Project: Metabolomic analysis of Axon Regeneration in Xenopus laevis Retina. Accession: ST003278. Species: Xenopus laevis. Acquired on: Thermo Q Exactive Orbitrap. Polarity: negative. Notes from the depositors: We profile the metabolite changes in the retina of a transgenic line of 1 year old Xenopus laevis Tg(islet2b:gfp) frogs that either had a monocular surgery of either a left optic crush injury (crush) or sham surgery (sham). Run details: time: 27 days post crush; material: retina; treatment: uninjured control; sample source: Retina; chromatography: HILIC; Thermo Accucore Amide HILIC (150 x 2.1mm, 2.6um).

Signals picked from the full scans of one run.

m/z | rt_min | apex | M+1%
264.9346 | 3.08 | 8.9e3 | -
298.9431 | 3.08 | 8.8e3 | -
284.0809 | 3.08 | 8.6e3 | -
384.9357 | 3.08 | 8.5e3 | -
221.8521 | 3.08 | 8.5e3 | -
422.2304 | 3.08 | 8.1e3 | -
325.1845 | 3.08 | 7.5e3 | -
182.8960 | 3.08 | 7.5e3 | -
119.9459 | 3.08 | 7.3e3 | -
196.9464 | 3.08 | 6.9e3 | -
187.1064 | 3.08 | 6.9e3 | -
352.0728 | 3.08 | 6.9e3 | -
270.0653 | 3.08 | 6.1e3 | -
263.1151 | 3.08 | 6.1e3 | -
287.0781 | 3.08 | 6.0e3 | -
191.8545 | 3.08 | 6.0e3 | -
321.1028 | 3.08 | 5.5e3 | -
311.1688 | 3.08 | 5.5e3 | -
177.8441 | 3.08 | 5.3e3 | -
157.8622 | 3.08 | 5.2e3 | -
125.8980 | 3.08 | 5.1e3 | -
192.9283 | 3.08 | 5.0e3 | -
159.8443 | 3.08 | 5.0e3 | -
265.1480 | 3.08 | 4.7e3 | -
170.9434 | 3.08 | 4.7e3 | -
142.8957 | 3.08 | 4.6e3 | -
256.8219 | 3.08 | 4.6e3 | -
452.9233 | 3.08 | 4.6e3 | -
163.8461 | 3.08 | 4.5e3 | -
225.8970 | 3.08 | 4.4e3 | -
115.0025 | 3.08 | 4.3e3 | -
188.9325 | 3.08 | 4.3e3 | -
167.9310 | 3.08 | 4.2e3 | -
222.8110 | 3.08 | 4.2e3 | -
215.8681 | 3.08 | 4.1e3 | -
179.8413 | 3.08 | 4.1e3 | -
126.9039 | 3.08 | 3.8e3 | -
179.8396 | 3.08 | 3.7e3 | -
161.8490 | 3.08 | 3.7e3 | -
219.0903 | 3.08 | 3.5e3 | -
300.0313 | 3.08 | 3.4e3 | -
339.2000 | 3.08 | 3.3e3 | -
400.9096 | 3.08 | 3.3e3 | -
267.8481 | 3.08 | 3.2e3 | -
204.9436 | 3.08 | 3.0e3 | -
127.8962 | 3.08 | 2.9e3 | -
438.2436 | 3.08 | 2.9e3 | -
161.8749 | 3.08 | 2.7e3 | -
217.8653 | 3.08 | 2.7e3 | -
297.1532 | 3.08 | 2.4e3 | -
486.0684 | 3.08 | 2.3e3 | -
174.8642 | 3.08 | 2.3e3 | -
121.9430 | 3.08 | 2.3e3 | -
247.7896 | 3.08 | 2.2e3 | -
287.1514 | 3.08 | 2.1e3 | -
302.0284 | 3.08 | 2.0e3 | -
160.0065 | 3.08 | 1.8e3 | -
148.9513 | 3.08 | 1.8e3 | -
172.0647 | 3.08 | 1.7e3 | -
136.8609 | 3.10 | 3.2e4 | -
328.1280 | 3.10 | 3.0e4 | 14
173.0843 | 3.10 | 2.9e4 | -
391.1891 | 3.10 | 2.4e4 | 23
189.9310 | 3.10 | 2.4e4 | -
218.8168 | 3.10 | 1.6e4 | -
155.9696 | 3.10 | 1.5e4 | -
146.9377 | 3.10 | 1.3e4 | -
298.0965 | 3.10 | 1.2e4 | -
179.9021 | 3.10 | 9.3e3 | -
118.0035 | 3.10 | 9.2e3 | -
222.0800 | 3.10 | 9.1e3 | -
277.1307 | 3.10 | 8.9e3 | -
236.0957 | 3.10 | 8.8e3 | -
163.8386 | 3.10 | 8.1e3 | -
114.0163 | 3.10 | 7.1e3 | -
249.0993 | 3.10 | 6.8e3 | -
157.8702 | 3.10 | 6.6e3 | -
181.8992 | 3.10 | 5.4e3 | -
253.8268 | 3.10 | 5.2e3 | -
169.8732 | 3.10 | 5.1e3 | -
203.8440 | 3.10 | 5.0e3 | -
209.0613 | 3.10 | 4.9e3 | -
238.9315 | 3.10 | 4.9e3 | -
117.0182 | 3.10 | 4.7e3 | -
226.8237 | 3.10 | 4.5e3 | -
214.8796 | 3.10 | 4.5e3 | -
408.1791 | 3.10 | 4.4e3 | -
258.8191 | 3.10 | 4.3e3 | -
157.9667 | 3.10 | 4.3e3 | -
145.9408 | 3.10 | 4.3e3 | -
265.8511 | 3.10 | 4.1e3 | -
257.0466 | 3.10 | 3.5e3 | -
243.7955 | 3.10 | 3.3e3 | -
432.0965 | 3.10 | 3.1e3 | -
131.9892 | 3.10 | 3.1e3 | -
209.0038 | 3.10 | 3.0e3 | -
264.1355 | 3.10 | 2.9e3 | -
272.0623 | 3.10 | 2.8e3 | -
145.9488 | 3.10 | 2.8e3 | -
520.9106 | 3.10 | 2.8e3 | -
308.9981 | 3.10 | 2.7e3 | -
459.1766 | 3.10 | 2.6e3 | -
141.8670 | 3.10 | 2.5e3 | -
124.9539 | 3.10 | 2.3e3 | -
200.0340 | 3.10 | 2.3e3 | -
178.8796 | 3.10 | 2.3e3 | -
423.2073 | 3.10 | 2.3e3 | -
159.8779 | 3.10 | 2.0e3 | -
152.9246 | 3.10 | 1.9e3 | -
468.0776 | 3.10 | 1.8e3 | -
87.7202 | 3.10 | 1.8e3 | -
190.9966 | 3.12 | 2.5e3 | -
87.7159 | 3.13 | 2.6e3 | -
107.9926 | 3.15 | 3.1e4 | -
135.9700 | 3.15 | 1.7e4 | -
194.9881 | 3.15 | 1.6e4 | -
105.0181 | 3.15 | 1.3e4 | -
102.9556 | 3.15 | 1.1e4 | -
118.0134 | 3.15 | 8.7e3 | -
130.9556 | 3.15 | 5.0e3 | -
180.8129 | 3.15 | 4.5e3 | -
89.0231 | 3.15 | 3.2e3 | -
117.0195 | 3.15 | 2.4e3 | -
789.4356 | 3.15 | 1.9e3 | -
135.0302 | 3.17 | 3.9e4 | -
187.8604 | 3.17 | 3.5e4 | -
203.7986 | 3.17 | 1.6e4 | -
231.9315 | 3.17 | 1.5e4 | -
129.9747 | 3.17 | 1.5e4 | -
172.0832 | 3.17 | 1.3e4 | -
316.9480 | 3.17 | 9.7e3 | -
201.1222 | 3.17 | 7.0e3 | -
249.9420 | 3.17 | 4.4e3 | -
173.0936 | 3.17 | 3.6e3 | -
149.0098 | 3.17 | 2.5e3 | -
87.7196 | 3.17 | 2.5e3 | -
345.9825 | 3.17 | 2.4e3 | -
789.4690 | 3.19 | 2.4e3 | -
148.0064 | 3.24 | 3.9e4 | -
164.8353 | 3.24 | 3.8e4 | -
180.9723 | 3.24 | 2.8e4 | -
172.0910 | 3.24 | 2.1e4 | -
129.9747 | 3.24 | 9.5e3 | -
293.0894 | 3.24 | 5.0e3 | -
172.0932 | 3.24 | 4.3e3 | -
288.0880 | 3.24 | 4.2e3 | -
172.0649 | 3.24 | 2.7e3 | -
87.7162 | 3.24 | 2.7e3 | -
68.9944 | 3.26 | 3.0e4 | -
260.1406 | 3.26 | 1.2e4 | -
128.9319 | 3.26 | 5.3e3 | -
173.0843 | 3.27 | 3.0e4 | 12
231.9315 | 3.27 | 2.6e4 | -
234.9874 | 3.27 | 1.6e4 | -
214.0214 | 3.27 | 1.4e4 | -
232.1089 | 3.27 | 1.2e4 | -
156.0558 | 3.27 | 1.2e4 | -
235.9259 | 3.27 | 1.1e4 | -
246.1247 | 3.27 | 1.0e4 | -
178.8147 | 3.27 | 9.2e3 | -
245.9474 | 3.27 | 8.6e3 | -
114.0163 | 3.27 | 7.1e3 | -
195.8055 | 3.27 | 7.1e3 | -
259.0499 | 3.27 | 6.9e3 | -
185.0216 | 3.27 | 6.7e3 | -
102.9556 | 3.27 | 5.9e3 | -
182.9878 | 3.27 | 5.8e3 | -
318.0872 | 3.27 | 5.8e3 | -
236.9844 | 3.27 | 5.5e3 | -
197.0311 | 3.27 | 5.4e3 | -
162.0413 | 3.27 | 4.9e3 | -
195.0504 | 3.27 | 4.8e3 | -
187.0022 | 3.27 | 4.7e3 | -
164.0569 | 3.27 | 4.6e3 | -
117.0182 | 3.27 | 4.5e3 | -
135.0748 | 3.27 | 3.8e3 | -
238.9316 | 3.27 | 3.6e3 | -
265.0191 | 3.27 | 3.3e3 | -
122.9746 | 3.27 | 2.9e3 | -
432.0964 | 3.27 | 2.9e3 | -
87.7173 | 3.27 | 2.6e3 | -
150.0022 | 3.27 | 2.6e3 | -
850.5608 | 3.27 | 2.5e3 | -
181.8992 | 3.27 | 2.2e3 | -
129.0182 | 3.27 | 2.1e3 | -
140.9850 | 3.27 | 2.1e3 | -
325.1076 | 3.27 | 2.0e3 | -
145.0497 | 3.27 | 1.8e3 | -
91.8757 | 3.27 | 1.8e3 | -
253.8268 | 3.29 | 2.0e3 | -
84.9893 | 3.31 | 2.0e3 | -
68.9944 | 3.34 | 2.1e4 | -
91.0010 | 3.34 | 8.3e3 | -
105.0181 | 3.34 | 7.2e3 | -
91.0114 | 3.34 | 1.8e3 | -
139.0009 | 3.38 | 1.1e4 | -
275.8242 | 3.38 | 1.8e3 | -
126.9348 | 3.41 | 9.4e3 | -
174.0939 | 3.41 | 8.8e3 | -
172.8671 | 3.41 | 7.9e3 | -
172.0937 | 3.41 | 3.0e3 | -
188.9325 | 3.41 | 2.9e3 | -
162.8399 | 3.41 | 2.3e3 | -
126.9039 | 3.41 | 2.0e3 | -
486.0683 | 3.41 | 1.9e3 | -
227.7936 | 3.41 | 1.8e3 | -
190.9278 | 3.43 | 4.1e4 | 4
180.9723 | 3.43 | 3.6e4 | -
128.9585 | 3.43 | 3.2e4 | -
136.8609 | 3.43 | 3.0e4 | -
255.8221 | 3.43 | 2.9e4 | -
107.9926 | 3.43 | 2.8e4 | -
105.0181 | 3.43 | 2.1e4 | -
248.9604 | 3.43 | 2.1e4 | -
170.8700 | 3.43 | 1.7e4 | -
189.9309 | 3.43 | 1.6e4 | -
180.8989 | 3.43 | 1.5e4 | -
135.9700 | 3.43 | 1.4e4 | -
137.0081 | 3.43 | 1.4e4 | -
102.9556 | 3.43 | 1.2e4 | -
189.8574 | 3.43 | 1.1e4 | -
118.0134 | 3.43 | 1.1e4 | -
138.8591 | 3.43 | 1.0e4 | -
316.9479 | 3.43 | 1.0e4 | -
259.8163 | 3.43 | 1.0e4 | -
155.9696 | 3.43 | 9.0e3 | -
267.9530 | 3.43 | 7.4e3 | -
125.8991 | 3.43 | 6.9e3 | -
196.9464 | 3.43 | 6.3e3 | -
157.8701 | 3.43 | 6.3e3 | -
221.8521 | 3.43 | 5.7e3 | -
249.9419 | 3.43 | 5.7e3 | -
104.9527 | 3.43 | 5.4e3 | -
115.0025 | 3.43 | 5.1e3 | -
88.0027 | 3.43 | 4.6e3 | -
182.0219 | 3.43 | 4.3e3 | -
89.0231 | 3.43 | 4.0e3 | -
204.9435 | 3.43 | 3.9e3 | -
107.9846 | 3.43 | 3.9e3 | -
118.9296 | 3.43 | 2.8e3 | -
81.9769 | 3.43 | 2.5e3 | -
232.9316 | 3.43 | 2.5e3 | -
157.9667 | 3.43 | 2.2e3 | -
171.8702 | 3.43 | 2.0e3 | -
339.2001 | 3.43 | 1.8e3 | -
144.8935 | 3.43 | 1.8e3 | -
197.9627 | 3.45 | 1.9e3 | -
107.9926 | 3.50 | 9.8e3 | -
789.4283 | 3.52 | 2.3e3 | -
68.9944 | 3.54 | 2.4e4 | -
194.9880 | 3.54 | 1.4e4 | -
138.8591 | 3.54 | 1.1e4 | -
173.0843 | 3.55 | 1.6e4 | -
172.0835 | 3.55 | 1.2e4 | -
168.9886 | 3.55 | 1.2e4 | -
139.0009 | 3.55 | 7.7e3 | -
105.9592 | 3.55 | 3.3e3 | -
173.0936 | 3.55 | 2.8e3 | -
180.9724 | 3.57 | 3.4e4 | -
198.8079 | 3.57 | 2.7e4 | -
248.9605 | 3.57 | 2.5e4 | -
196.8108 | 3.57 | 2.0e4 | -
316.9480 | 3.57 | 1.3e4 | -
129.9747 | 3.57 | 1.1e4 | -
158.8458 | 3.57 | 9.8e3 | -
157.8716 | 3.57 | 9.2e3 | -
195.8056 | 3.57 | 4.2e3 | -
112.9872 | 3.57 | 3.2e3 | -
199.7992 | 3.57 | 2.6e3 | -
256.8220 | 3.57 | 2.1e3 | -
224.8032 | 3.57 | 1.9e3 | -
789.4212 | 3.57 | 1.7e3 | -
164.8353 | 3.59 | 4.2e4 | -
107.9926 | 3.59 | 3.4e4 | -
207.8363 | 3.59 | 3.4e4 | -
128.9585 | 3.59 | 3.2e4 | -
190.9278 | 3.59 | 2.7e4 | -
105.0181 | 3.59 | 2.7e4 | -
219.0965 | 3.59 | 2.3e4 | -
165.0004 | 3.59 | 1.9e4 | -
102.9556 | 3.59 | 1.1e4 | -
118.0134 | 3.59 | 8.3e3 | -
221.8521 | 3.59 | 8.1e3 | -
232.1089 | 3.59 | 7.3e3 | -
219.8550 | 3.59 | 6.4e3 | -
130.9556 | 3.59 | 5.1e3 | -
223.8492 | 3.59 | 2.7e3 | -
124.9232 | 3.59 | 2.7e3 | -
87.7184 | 3.59 | 2.6e3 | -
144.8939 | 3.59 | 2.4e3 | -
75.0074 | 3.59 | 2.1e3 | -
78.9176 | 3.59 | 2.1e3 | -
789.4594 | 3.59 | 2.0e3 | -
157.8714 | 3.66 | 8.3e3 | -
125.8980 | 3.67 | 4.8e3 | -
105.9592 | 3.67 | 2.6e3 | -
187.8604 | 3.69 | 3.8e4 | -
248.9605 | 3.69 | 3.7e4 | -
155.8732 | 3.69 | 3.3e4 | -
421.2269 | 3.69 | 2.7e4 | 24
151.0252 | 3.69 | 2.5e4 | -
138.8591 | 3.69 | 2.5e4 | -
93.0067 | 3.69 | 2.2e4 | -
189.9309 | 3.69 | 2.0e4 | -
189.8575 | 3.69 | 2.0e4 | -
105.0181 | 3.69 | 1.9e4 | -
135.9700 | 3.69 | 1.8e4 | -
158.8458 | 3.69 | 1.8e4 | -
316.9480 | 3.69 | 1.8e4 | -
196.8108 | 3.69 | 1.6e4 | -
170.8701 | 3.69 | 1.6e4 | -
68.9944 | 3.69 | 1.4e4 | -
221.8002 | 3.69 | 1.4e4 | -
223.7983 | 3.69 | 1.3e4 | -
259.8163 | 3.69 | 1.3e4 | -
178.8148 | 3.69 | 1.2e4 | -
172.8671 | 3.69 | 1.1e4 | -
146.9376 | 3.69 | 1.0e4 | -
384.9356 | 3.69 | 8.5e3 | -
206.0124 | 3.69 | 8.4e3 | -
102.9556 | 3.69 | 8.2e3 | -
166.8323 | 3.69 | 8.2e3 | -
225.7954 | 3.69 | 7.9e3 | -
161.8415 | 3.69 | 7.2e3 | -
179.9021 | 3.69 | 6.9e3 | -
245.9473 | 3.69 | 6.8e3 | -
142.8957 | 3.69 | 6.8e3 | -
305.9634 | 3.69 | 6.6e3 | -
94.9796 | 3.69 | 6.4e3 | -
267.9529 | 3.69 | 6.1e3 | -
325.1844 | 3.69 | 6.1e3 | -
182.8960 | 3.69 | 5.5e3 | -
145.9407 | 3.69 | 5.5e3 | -
307.9608 | 3.69 | 5.3e3 | -
332.9221 | 3.69 | 4.8e3 | -
311.1689 | 3.69 | 4.8e3 | -
498.2631 | 3.69 | 4.6e3 | -
258.9159 | 3.69 | 4.5e3 | -
159.8685 | 3.69 | 4.4e3 | -
127.0004 | 3.69 | 3.9e3 | -
204.9436 | 3.69 | 3.7e3 | -
268.0763 | 3.69 | 3.6e3 | -
89.0231 | 3.69 | 3.5e3 | -
500.2786 | 3.69 | 3.3e3 | -
172.9405 | 3.69 | 3.2e3 | -
171.0070 | 3.69 | 3.0e3 | -
339.2001 | 3.69 | 2.7e3 | -
253.8268 | 3.69 | 2.6e3 | -
192.0508 | 3.69 | 2.5e3 | -
119.9927 | 3.69 | 2.3e3 | -
126.9212 | 3.69 | 2.2e3 | -
122.9746 | 3.69 | 2.2e3 | -
230.0071 | 3.69 | 2.1e3 | -
225.8971 | 3.69 | 2.0e3 | -
174.0877 | 3.69 | 1.9e3 | -
180.9724 | 3.76 | 2.5e4 | -
231.9314 | 3.76 | 1.6e4 | -
189.9309 | 3.76 | 1.1e4 | -
180.8989 | 3.76 | 8.0e3 | -
172.0836 | 3.76 | 4.5e3 | -
156.0557 | 3.76 | 4.2e3 | -
87.7183 | 3.76 | 1.8e3 | -
248.9604 | 3.78 | 2.0e4 | -
316.9480 | 3.78 | 1.1e4 | -
137.0081 | 3.78 | 6.1e3 | -
452.9231 | 3.78 | 2.0e3 | -
105.0181 | 3.85 | 5.4e3 | -
612.3310 | 3.88 | 1.0e4 | 24
138.8591 | 3.88 | 8.3e3 | -
566.3465 | 3.88 | 5.5e3 | -
179.9020 | 3.88 | 3.2e3 | -
602.3023 | 3.88 | 2.9e3 | -
309.1015 | 3.88 | 1.9e3 | -
87.0075 | 3.88 | 1.7e3 | -
540.3308 | 3.90 | 2.2e3 | -
92.0057 | 3.94 | 3.0e4 | -
107.9926 | 3.94 | 7.3e3 | -
91.0042 | 3.94 | 6.5e3 | -
91.0255 | 3.94 | 1.8e3 | -
91.0118 | 3.95 | 2.0e3 | -
84.9499 | 4.01 | 3.2e4 | -
135.0302 | 4.01 | 2.5e3 | -
267.0736 | 4.01 | 1.9e3 | -
789.3883 | 4.02 | 1.9e3 | -
155.9696 | 4.04 | 1.8e3 | -
164.8353 | 4.11 | 3.0e4 | -
135.9699 | 4.11 | 5.4e3 | -
112.9824 | 4.11 | 2.8e3 | -
156.0557 | 4.11 | 2.3e3 | -
158.9902 | 4.13 | 3.3e4 | -
196.8108 | 4.13 | 6.1e3 | -
92.0058 | 4.15 | 2.4e4 | -
84.9499 | 4.15 | 2.3e4 | -
180.9723 | 4.15 | 1.1e4 | -
93.0067 | 4.15 | 9.0e3 | -
102.9556 | 4.15 | 7.0e3 | -
186.0182 | 4.15 | 4.4e3 | -
284.0810 | 4.15 | 2.1e3 | -
129.9932 | 4.15 | 1.8e3 | -
258.0466 | 4.16 | 2.1e4 | -
